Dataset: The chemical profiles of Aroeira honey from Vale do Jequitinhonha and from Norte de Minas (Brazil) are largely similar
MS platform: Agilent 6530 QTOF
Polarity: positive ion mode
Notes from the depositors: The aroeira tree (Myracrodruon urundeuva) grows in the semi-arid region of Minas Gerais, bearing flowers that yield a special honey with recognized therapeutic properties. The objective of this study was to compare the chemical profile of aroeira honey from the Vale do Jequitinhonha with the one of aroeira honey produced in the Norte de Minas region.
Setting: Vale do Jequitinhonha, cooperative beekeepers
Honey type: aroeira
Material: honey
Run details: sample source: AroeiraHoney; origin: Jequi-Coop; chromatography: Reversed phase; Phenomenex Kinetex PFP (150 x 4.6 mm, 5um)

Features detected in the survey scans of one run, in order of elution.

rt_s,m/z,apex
214,241.944,2.3e3
214,245.065,1.5e3
214,441.802,1.4e3
215,110.070,2.0e3
215,262.126,1.2e3
215,419.319,1.0e3
215,127.073,1.0e3
216,167.033,1.6e3
217,216.978,1.2e3
218,353.303,1.5e3
218,250.087,1.0e3
218,104.009,1.0e3
218,144.983,1.2e3
218,168.066,1.0e3
219,256.082,1.6e3
219,274.093,1.3e3
219,116.932,1.1e3
219,238.072,1.8e3
219,152.982,1.4e3
219,110.036,1.1e3
220,140.956,1.7e3
220,361.110,1.1e3
221,133.064,1.2e3
221,371.315,1.2e3
221,241.944,2.2e3
221,315.092,1.0e3
222,381.096,1.0e3
222,394.299,9.9e2
222,216.125,1.6e3
222,104.010,1.2e3
223,122.097,3.0e3
223,238.071,2.3e3
223,109.944,1.6e3
223,204.978,1.1e3
223,138.054,1.5e3
223,250.087,1.2e3
224,149.058,1.5e3
224,216.123,1.4e3
224,116.928,1.2e3
224,144.980,1.2e3
